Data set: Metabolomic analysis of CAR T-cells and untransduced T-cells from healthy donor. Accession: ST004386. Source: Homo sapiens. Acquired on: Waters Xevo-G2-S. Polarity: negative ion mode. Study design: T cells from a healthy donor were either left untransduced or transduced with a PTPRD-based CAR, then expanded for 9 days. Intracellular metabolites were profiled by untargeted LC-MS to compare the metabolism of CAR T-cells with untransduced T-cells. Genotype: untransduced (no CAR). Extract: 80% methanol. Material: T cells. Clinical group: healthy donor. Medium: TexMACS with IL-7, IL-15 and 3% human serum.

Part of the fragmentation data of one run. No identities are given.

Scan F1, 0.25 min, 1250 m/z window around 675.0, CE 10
99.93 (30), 112.99 (21), 118.94 (36), 130.97 (35), 136.95 (37), 138.95 (41), 146.97 (25), 147.90 (42), 148.90 (18), 149.91 (20), 174.96 (56), 178.91 (23), 196.92 (26), 198.92 (24), 207.86 (56), 214.93 (23), 216.93 (31), 225.88 (77), 226.88 (22), 243.89 (100), 274.90 (18), 303.85 (31)

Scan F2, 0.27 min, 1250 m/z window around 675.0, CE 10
99.93 (27), 112.99 (24), 118.94 (34), 130.97 (42), 136.95 (35), 138.95 (42), 146.97 (31), 147.90 (45), 149.91 (22), 174.96 (61), 178.91 (22), 196.92 (27), 198.92 (24), 207.87 (53), 214.93 (23), 216.93 (34), 225.88 (80), 226.88 (21), 227.89 (21), 243.89 (100), 274.90 (20), 303.86 (34)

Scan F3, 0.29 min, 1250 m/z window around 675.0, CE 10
99.93 (26), 112.99 (23), 118.94 (33), 130.97 (36), 136.95 (41), 138.95 (47), 146.97 (29), 147.90 (42), 149.91 (18), 174.96 (57), 178.91 (26), 196.92 (27), 198.92 (27), 207.86 (60), 214.93 (23), 216.93 (31), 225.88 (76), 226.88 (19), 227.88 (19), 243.89 (100), 274.90 (21), 303.86 (32)

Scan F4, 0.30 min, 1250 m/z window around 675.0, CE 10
99.93 (24), 112.99 (22), 118.94 (28), 130.97 (37), 136.95 (34), 138.95 (43), 146.97 (26), 147.90 (40), 149.91 (20), 174.96 (61), 178.91 (21), 196.92 (24), 198.92 (22), 207.86 (52), 214.93 (19), 216.93 (32), 225.88 (66), 226.88 (19), 227.89 (21), 243.89 (100), 274.90 (20), 303.86 (28)

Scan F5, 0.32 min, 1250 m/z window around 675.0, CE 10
99.93 (28), 112.99 (27), 118.94 (31), 130.97 (39), 136.95 (41), 138.95 (43), 146.97 (27), 147.90 (41), 149.91 (19), 174.96 (58), 178.91 (26), 196.92 (28), 198.92 (27), 207.86 (55), 214.93 (20), 216.93 (31), 225.88 (73), 226.88 (21), 243.89 (100), 274.90 (19), 286.85 (17), 303.85 (32)

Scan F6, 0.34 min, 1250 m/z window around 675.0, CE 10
99.93 (27), 112.99 (27), 118.94 (34), 130.97 (42), 136.95 (34), 138.95 (41), 146.97 (29), 147.90 (43), 149.91 (21), 174.96 (57), 178.91 (22), 196.92 (28), 198.92 (29), 207.86 (55), 214.93 (23), 216.93 (32), 225.88 (77), 226.88 (21), 243.89 (100), 274.90 (20), 303.85 (33), 304.92 (21)

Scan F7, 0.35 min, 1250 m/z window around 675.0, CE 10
99.93 (26), 112.99 (24), 118.94 (31), 130.97 (38), 136.95 (40), 138.95 (45), 146.97 (29), 147.90 (39), 149.91 (20), 174.96 (64), 178.91 (22), 196.92 (28), 198.92 (25), 207.87 (52), 214.93 (20), 216.93 (30), 225.88 (76), 226.88 (20), 243.89 (100), 274.90 (23), 286.85 (16), 303.85 (38)

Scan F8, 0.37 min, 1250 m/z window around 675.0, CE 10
99.93 (28), 112.99 (27), 118.94 (36), 130.97 (37), 136.95 (40), 138.95 (43), 146.97 (33), 147.90 (42), 174.96 (61), 178.91 (25), 196.92 (27), 198.92 (25), 207.87 (56), 214.93 (24), 216.93 (34), 225.88 (84), 227.88 (20), 243.89 (100), 274.90 (20), 286.85 (19), 303.86 (34), 304.92 (21)

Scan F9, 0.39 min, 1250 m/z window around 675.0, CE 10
99.93 (29), 112.99 (24), 118.94 (35), 130.97 (39), 136.95 (38), 138.95 (47), 146.97 (29), 147.90 (42), 149.91 (22), 174.96 (62), 178.91 (22), 196.92 (29), 198.92 (28), 207.86 (52), 214.93 (25), 216.93 (33), 225.88 (81), 226.88 (24), 227.88 (19), 243.89 (100), 286.85 (18), 303.86 (35)

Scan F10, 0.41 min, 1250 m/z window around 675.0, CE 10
99.93 (29), 112.99 (28), 118.94 (32), 130.97 (38), 136.95 (36), 138.95 (45), 146.97 (30), 147.90 (42), 149.91 (20), 174.96 (59), 178.91 (26), 196.92 (30), 198.92 (29), 207.87 (57), 214.93 (23), 216.93 (31), 225.88 (79), 226.88 (21), 227.89 (19), 243.89 (100), 274.90 (19), 303.85 (33)

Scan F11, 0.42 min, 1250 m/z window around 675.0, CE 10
99.93 (27), 112.99 (22), 118.94 (29), 130.97 (37), 136.95 (40), 138.95 (46), 146.97 (27), 147.90 (44), 174.96 (55), 178.91 (23), 196.92 (28), 198.92 (26), 207.86 (55), 214.93 (20), 216.93 (32), 225.88 (78), 226.88 (21), 227.88 (20), 243.89 (100), 274.90 (19), 303.85 (33), 304.92 (19)

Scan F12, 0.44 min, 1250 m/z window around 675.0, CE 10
99.93 (24), 112.99 (26), 118.94 (33), 130.97 (39), 136.95 (43), 138.95 (43), 146.97 (29), 147.90 (46), 149.91 (19), 174.96 (59), 178.91 (27), 196.92 (26), 198.92 (27), 207.86 (56), 214.93 (22), 216.93 (31), 225.88 (78), 226.88 (20), 243.89 (100), 274.90 (20), 303.85 (36), 304.92 (19)
